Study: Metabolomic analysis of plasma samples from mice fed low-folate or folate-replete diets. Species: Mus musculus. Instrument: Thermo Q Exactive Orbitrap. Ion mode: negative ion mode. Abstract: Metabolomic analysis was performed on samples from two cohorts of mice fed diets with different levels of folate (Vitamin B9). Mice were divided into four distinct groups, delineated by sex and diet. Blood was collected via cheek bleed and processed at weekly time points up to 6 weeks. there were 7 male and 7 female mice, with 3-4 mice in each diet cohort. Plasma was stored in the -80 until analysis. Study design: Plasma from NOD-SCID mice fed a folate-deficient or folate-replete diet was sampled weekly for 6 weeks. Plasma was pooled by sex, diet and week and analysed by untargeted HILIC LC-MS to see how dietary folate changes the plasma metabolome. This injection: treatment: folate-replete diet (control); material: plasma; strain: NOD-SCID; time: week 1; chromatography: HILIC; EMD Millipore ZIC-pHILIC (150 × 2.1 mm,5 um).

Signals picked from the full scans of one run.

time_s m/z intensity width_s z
573 124.016 8.8e4 16 -
573 92.022 5.5e4 50 -
573 229.072 5.3e4 56 -
573 697.483 4.4e4 14 -
573 200.057 4.4e4 15 -
573 725.516 3.9e4 83 -
574 418.002 2.2e5 19 -
574 272.008 1.1e5 19 -
574 401.947 1.0e5 14 -
574 293.082 9.0e4 11 -
574 479.924 7.6e4 16 -
574 488.106 6.7e4 12 -
574 425.040 3.8e4 5 -
576 297.973 4.9e5 25 -
576 263.010 1.3e5 8 -
576 172.831 8.3e4 12 -
576 206.011 6.0e4 11 -
576 218.807 5.2e4 12 -
576 406.903 4.3e4 21 -
576 181.088 3.8e4 36 -
577 214.833 1.7e5 90 -
577 127.040 6.0e4 44 -
577 298.973 5.9e4 22 -
577 310.997 5.1e4 13 -
577 419.958 4.9e4 16 -
577 214.811 3.8e4 6 -
578 147.030 2.7e5 42 -
578 145.051 2.1e5 13 -
578 170.834 1.4e5 13 -
578 202.120 1.3e5 14 -
578 218.812 5.7e4 14 -
578 216.811 5.4e4 7 -
578 111.045 4.9e4 59 -
578 301.060 4.7e4 14 -
578 215.812 4.1e4 8 -
579 375.951 4.0e5 19 1
579 144.067 1.5e5 14 -
579 222.044 1.4e5 12 -
579 313.052 6.1e4 11 -
579 314.041 4.0e4 12 -
580 99.045 1.4e5 13 -
580 265.020 1.4e5 11 -
580 220.808 6.4e4 12 -
580 325.079 5.7e4 11 -
580 293.100 4.4e4 11 -
580 264.023 4.4e4 8 -
580 207.037 4.2e4 13 -
580 231.088 4.0e4 15 -
581 223.799 2.8e5 95 -
581 225.100 2.6e5 12 -
581 170.046 1.2e5 13 -
581 239.141 1.2e5 57 -
581 166.030 7.0e4 9 -
581 321.131 6.5e4 15 -
581 342.998 3.8e4 9 -
583 319.028 1.4e5 14 -
583 173.958 1.2e5 18 -
583 453.928 6.8e4 20 -
583 197.958 4.8e4 35 -
584 324.095 4.0e5 11 1
584 199.073 1.1e5 12 -
584 243.063 1.0e5 13 -
584 239.066 7.9e4 12 -
584 94.982 7.6e4 21 -
584 155.947 7.6e4 14 -
584 288.910 6.0e4 16 -
584 98.398 4.4e4 9 -
584 213.077 4.3e4 76 -
584 122.968 3.9e4 34 -
584 342.099 3.9e4 8 -
584 156.944 3.8e4 15 -
585 896.910 2.6e5 16 1
585 272.087 1.7e5 8 -
585 204.052 1.4e5 9 -
585 329.031 1.2e5 11 -
585 193.036 9.0e4 29 -
585 161.057 8.6e4 14 -
585 597.936 5.1e4 9 -
585 117.056 4.9e4 60 -
586 251.032 1.6e5 11 -
586 261.073 1.2e5 14 -
586 144.028 9.0e4 9 -
586 86.025 8.6e4 14 -
586 233.925 8.0e4 11 -
586 116.935 5.9e4 89 -
586 887.923 4.7e4 8 -
586 884.544 4.1e4 32 -
587 232.925 4.8e5 14 -
587 74.025 4.8e5 12 -
587 293.176 3.6e5 49 1
587 208.935 3.1e5 19 -
587 231.060 2.8e5 7 -
587 265.083 2.5e5 11 -
587 288.106 1.9e5 7 -
587 286.913 1.3e5 16 -
587 175.062 1.0e5 18 -
587 279.001 9.6e4 7 -
587 292.892 6.8e4 14 -
587 205.072 6.7e4 43 -
587 236.106 6.5e4 28 -
